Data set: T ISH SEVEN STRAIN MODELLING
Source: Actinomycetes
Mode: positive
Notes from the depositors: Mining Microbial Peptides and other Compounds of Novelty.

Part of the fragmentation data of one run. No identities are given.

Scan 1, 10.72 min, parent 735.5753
142.9370 ... 2; 146.0275 ... 1; 149.1278 ... 1; 270.2724 ... 1; 298.2794 ... 1; 305.9186 ... 1; 309.2826 ... 2; 325.1719 ... 1; 395.2137 ... 1; 420.9745 ... 1; 566.3145 ... 1; 617.5030 ... 1; 731.6145 ... 2; 731.6560 ... 1; 732.6160 ... 5; 733.5290 ... 1; 733.5930 ... 3; 735.5759 ... 100

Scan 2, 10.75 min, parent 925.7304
158.9596 ... 4; 176.0631 ... 5; 239.0869 ... 4; 311.2966 ... 6; 312.3022 ... 7; 313.3023 ... 3; 331.1687 ... 4; 340.3323 ... 3; 352.7649 ... 3; 401.0067 ... 3; 405.2296 ... 3; 416.9660 ... 3; 492.3453 ... 4; 524.9521 ... 4; 619.9756 ... 4; 690.3513 ... 3; 785.0568 ... 3; 925.7310 ... 100

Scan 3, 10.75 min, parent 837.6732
190.9276 ... 5; 192.0758 ... 6; 216.0115 ... 6; 247.1421 ... 7; 272.1411 ... 5; 283.2669 ... 10; 308.9527 ... 7; 311.2973 ... 11; 312.0410 ... 7; 313.9732 ... 5; 314.9117 ... 6; 330.0234 ... 6; 355.0843 ... 6; 504.0555 ... 5; 557.3801 ... 7; 574.3427 ... 8; 618.3973 ... 5; 837.6803 ... 100

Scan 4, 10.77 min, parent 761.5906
133.0821 ... 4; 142.9370 ... 5; 165.0892 ... 4; 176.0657 ... 4; 192.0338 ... 5; 238.1095 ... 5; 255.2311 ... 4; 264.2688 ... 4; 281.2542 ... 5; 297.2818 ... 10; 309.2874 ... 4; 341.2383 ... 4; 433.8203 ... 6; 455.8088 ... 5; 645.5417 ... 5; 757.5438 ... 5; 759.6310 ... 5; 761.5867 ... 100

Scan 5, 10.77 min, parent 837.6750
99.0478 ... 4; 137.1331 ... 3; 142.9401 ... 6; 164.9190 ... 3; 176.0411 ... 3; 177.0663 ... 4; 216.9215 ... 4; 225.0415 ... 3; 283.2687 ... 5; 311.2950 ... 6; 312.2915 ... 4; 320.9533 ... 3; 534.9786 ... 5; 603.4898 ... 4; 711.5200 ... 3; 753.9130 ... 4; 835.6200 ... 4; 837.6791 ... 100

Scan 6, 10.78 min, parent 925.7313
176.0688 ... 5; 183.0101 ... 5; 184.8877 ... 12; 234.2350 ... 5; 271.1418 ... 6; 283.2639 ... 5; 286.8775 ... 5; 311.2947 ... 14; 312.3004 ... 19; 346.0928 ... 6; 392.1833 ... 6; 404.2100 ... 5; 552.9988 ... 5; 563.3503 ... 6; 755.0026 ... 5; 788.9647 ... 5; 807.5449 ... 5; 925.7294 ... 100

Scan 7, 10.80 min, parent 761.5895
110.0389 ... 4; 142.9366 ... 9; 162.0494 ... 4; 214.1608 ... 5; 247.1074 ... 6; 269.2491 ... 7; 283.2570 ... 6; 311.2968 ... 9; 335.0842 ... 4; 425.0313 ... 4; 426.3202 ... 4; 476.9041 ... 4; 512.4100 ... 4; 583.4698 ... 4; 690.6618 ... 4; 691.6439 ... 4; 759.6470 ... 4; 761.5909 ... 100

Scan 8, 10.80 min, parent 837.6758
142.9354 ... 18; 155.0680 ... 6; 170.1155 ... 6; 266.2549 ... 5; 277.0758 ... 5; 283.2630 ... 8; 309.2898 ... 8; 359.0587 ... 6; 407.0433 ... 5; 427.2268 ... 5; 511.3404 ... 5; 562.0172 ... 5; 603.4554 ... 5; 647.5799 ... 5; 711.4614 ... 5; 833.6537 ... 7; 835.6597 ... 7; 837.6721 ... 100

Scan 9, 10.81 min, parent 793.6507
128.9527 ... 4; 226.9488 ... 4; 239.0926 ... 4; 283.2721 ... 4; 309.2725 ... 5; 327.2320 ... 4; 330.3151 ... 4; 360.1579 ... 5; 362.9323 ... 4; 427.2610 ... 4; 434.9795 ... 4; 523.3600 ... 4; 539.3019 ... 4; 583.3664 ... 4; 606.0170 ... 5; 791.5339 ... 5; 791.6536 ... 33; 793.6516 ... 100

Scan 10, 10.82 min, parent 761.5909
95.0856 ... 7; 117.0599 ... 5; 118.9691 ... 4; 142.9367 ... 10; 144.9330 ... 4; 226.9547 ... 4; 275.0836 ... 4; 283.2718 ... 4; 297.2781 ... 6; 309.2742 ... 6; 315.1904 ... 6; 337.1692 ... 4; 382.0102 ... 5; 410.1441 ... 4; 471.3087 ... 4; 645.5396 ... 9; 690.6498 ... 4; 761.5872 ... 100

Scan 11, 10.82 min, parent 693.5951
146.0762 ... 2; 690.6062 ... 3; 691.4276 ... 2; 691.4608 ... 3; 691.5500 ... 100; 693.5927 ... 31

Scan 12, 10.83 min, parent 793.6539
148.0377 ... 2; 167.0544 ... 4; 171.0655 ... 3; 172.9787 ... 2; 198.0281 ... 3; 208.9580 ... 2; 239.0973 ... 5; 262.8290 ... 2; 270.2666 ... 3; 283.2642 ... 5; 309.2738 ... 3; 310.2958 ... 3; 346.9937 ... 3; 391.9916 ... 3; 549.2557 ... 3; 637.4652 ... 3; 791.6274 ... 8; 793.6507 ... 100

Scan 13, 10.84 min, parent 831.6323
141.0525 ... 8; 142.9360 ... 13; 164.9211 ... 12; 176.0543 ... 9; 177.1070 ... 9; 183.1339 ... 8; 232.0180 ... 8; 283.2619 ... 16; 299.0885 ... 8; 311.2942 ... 14; 311.8546 ... 8; 334.9905 ... 8; 351.9127 ... 10; 368.9500 ... 7; 526.9790 ... 7; 627.1791 ... 9; 645.4996 ... 7; 831.6315 ... 100

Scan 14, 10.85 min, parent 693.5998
132.1013 ... 3; 210.9740 ... 3; 268.0475 ... 3; 295.2479 ... 3; 309.2790 ... 3; 366.2740 ... 3; 408.2953 ... 3; 423.1984 ... 3; 442.9771 ... 3; 560.9539 ... 3; 561.0143 ... 3; 635.4312 ... 3; 638.0450 ... 3; 651.4518 ... 4; 689.5698 ... 4; 690.6096 ... 5; 691.5637 ... 100; 693.6000 ... 60

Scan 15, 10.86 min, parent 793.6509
132.9882 ... 3; 174.0151 ... 3; 174.9751 ... 2; 176.0674 ... 4; 198.9337 ... 2; 225.0498 ... 2; 237.0742 ... 3; 265.0730 ... 2; 298.2843 ... 2; 358.2178 ... 2; 369.1922 ... 3; 430.9294 ... 2; 448.3105 ... 4; 481.2253 ... 3; 509.9720 ... 4; 513.3499 ... 2; 791.6426 ... 7; 793.6511 ... 100

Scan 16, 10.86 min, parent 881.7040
132.9851 ... 3; 184.1423 ... 2; 262.2588 ... 3; 274.9515 ... 3; 280.1274 ... 3; 283.2587 ... 3; 284.2628 ... 3; 293.2276 ... 3; 309.2796 ... 6; 311.2932 ... 4; 312.3019 ... 7; 317.1368 ... 3; 363.2051 ... 3; 378.9673 ... 3; 389.1825 ... 3; 470.2623 ... 3; 746.5073 ... 3; 881.7068 ... 100

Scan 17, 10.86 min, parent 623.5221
252.9665 ... 6; 269.9403 ... 6; 289.9430 ... 8; 331.9530 ... 10; 351.9488 ... 7; 352.0149 ... 6; 353.9572 ... 8; 391.9711 ... 10; 393.9793 ... 17; 413.9776 ... 6; 455.9925 ... 17; 475.9900 ... 14; 477.9860 ... 27; 540.0078 ... 69; 541.0116 ... 11; 558.0128 ... 29; 621.5064 ... 55; 623.5235 ... 100

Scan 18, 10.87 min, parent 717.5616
98.0520 ... 9; 142.9365 ... 6; 205.0405 ... 6; 283.2726 ... 6; 301.2155 ... 5; 309.2794 ... 8; 315.1842 ... 6; 325.2696 ... 5; 327.2296 ... 10; 427.7671 ... 6; 461.2235 ... 8; 551.3350 ... 6; 583.4730 ... 10; 585.3668 ... 6; 641.5814 ... 6; 649.5500 ... 9; 677.4969 ... 6; 717.5635 ... 100

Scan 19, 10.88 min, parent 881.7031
101.0714 ... 2; 131.0840 ... 1; 176.0791 ... 1; 184.0758 ... 1; 205.0277 ... 1; 241.1039 ... 2; 244.9248 ... 1; 283.2599 ... 1; 311.2953 ... 2; 312.2977 ... 4; 313.3042 ... 2; 346.0339 ... 1; 469.9447 ... 1; 587.5428 ... 1; 705.3528 ... 1; 749.2618 ... 1; 861.4693 ... 1; 881.7006 ... 100

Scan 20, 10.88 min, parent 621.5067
274.9334 ... 6; 283.2633 ... 4; 291.9456 ... 5; 331.9453 ... 5; 333.9657 ... 4; 350.9516 ... 6; 353.9591 ... 6; 393.9721 ... 22; 413.9847 ... 4; 415.9791 ... 10; 455.9803 ... 11; 466.2328 ... 3; 475.9940 ... 11; 477.9866 ... 26; 540.0044 ... 20; 558.0164 ... 19; 559.0159 ... 4; 621.5004 ... 100

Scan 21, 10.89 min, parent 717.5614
129.9836 ... 7; 134.9986 ... 7; 162.0463 ... 6; 163.1477 ... 6; 216.1019 ... 7; 226.9487 ... 7; 283.2613 ... 26; 301.2043 ... 6; 333.8694 ... 6; 339.3264 ... 10; 375.1414 ... 5; 419.0847 ... 8; 438.1884 ... 8; 466.9745 ... 6; 472.0168 ... 5; 610.0090 ... 5; 652.9684 ... 6; 717.5587 ... 100

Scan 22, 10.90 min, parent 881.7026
137.1223 ... 1; 158.1372 ... 1; 216.1307 ... 1; 283.2615 ... 1; 308.8892 ... 1; 311.2948 ... 6; 312.2991 ... 6; 313.2986 ... 1; 321.2520 ... 1; 339.9395 ... 1; 454.3242 ... 1; 546.7899 ... 1; 881.7046 ... 100

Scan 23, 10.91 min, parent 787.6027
153.0519 ... 5; 173.1222 ... 6; 211.0889 ... 9; 221.0366 ... 5; 222.9720 ... 5; 239.0925 ... 5; 284.9842 ... 7; 293.1884 ... 5; 297.1256 ... 5; 309.2852 ... 5; 311.2936 ... 11; 312.2966 ... 5; 316.1503 ... 5; 415.0316 ... 5; 420.2249 ... 5; 749.5156 ... 6; 785.5911 ... 6; 787.6017 ... 100

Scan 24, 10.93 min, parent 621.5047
158.9650 ... 12; 289.9424 ... 9; 290.9283 ... 11; 291.9401 ... 9; 333.9506 ... 10; 393.9685 ... 19; 395.9682 ... 13; 413.9726 ... 14; 415.9793 ... 8; 455.9877 ... 8; 457.9824 ... 11; 475.9880 ... 24; 477.9875 ... 29; 519.9869 ... 8; 540.0080 ... 54; 541.0027 ... 8; 558.0214 ... 26; 621.5026 ... 100

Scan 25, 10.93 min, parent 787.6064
125.0833 ... 7; 158.9641 ... 7; 166.1031 ... 7; 176.0643 ... 11; 184.0751 ... 6; 204.9200 ... 7; 225.0387 ... 7; 226.9543 ... 7; 241.0464 ... 5; 280.1590 ... 5; 283.2518 ... 9; 311.2975 ... 12; 327.2181 ... 6; 352.1532 ... 6; 415.2761 ... 6; 645.5381 ... 7; 785.5927 ... 15; 787.6080 ... 100

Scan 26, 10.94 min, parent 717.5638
108.0456 ... 10; 170.1191 ... 7; 195.0031 ... 8; 198.9524 ... 7; 253.2202 ... 7; 279.0664 ... 8; 283.2635 ... 44; 297.2892 ... 11; 301.2042 ... 9; 310.2832 ... 9; 328.2266 ... 14; 333.2173 ... 8; 337.9737 ... 7; 425.7867 ... 8; 452.2108 ... 12; 583.4558 ... 8; 671.0195 ... 7; 717.5615 ... 100

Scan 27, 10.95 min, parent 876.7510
311.2938 ... 100; 312.2994 ... 21

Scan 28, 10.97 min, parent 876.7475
219.0943 ... 2; 311.2936 ... 100; 312.2998 ... 18; 313.3000 ... 3; 339.3257 ... 2

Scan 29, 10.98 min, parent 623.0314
125.9919 ... 16; 185.0128 ... 11; 269.9379 ... 18; 274.9328 ... 11; 289.9359 ... 20; 290.0149 ... 14; 291.9373 ... 14; 338.3357 ... 11; 393.9704 ... 42; 413.9720 ... 17; 455.9879 ... 19; 457.9785 ... 12; 475.9979 ... 25; 477.9843 ... 30; 540.0061 ... 100; 558.0109 ... 31; 621.4233 ... 13; 623.0289 ... 79

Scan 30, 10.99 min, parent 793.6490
117.9626 ... 4; 149.0421 ... 4; 167.0575 ... 8; 173.0224 ... 4; 176.0650 ... 4; 207.0212 ... 4; 240.0856 ... 4; 241.0938 ... 3; 281.1669 ... 3; 309.2883 ... 3; 451.4606 ... 4; 452.4583 ... 4; 486.3701 ... 3; 589.5224 ... 4; 722.4798 ... 3; 789.6442 ... 4; 791.6231 ... 5; 793.6533 ... 100
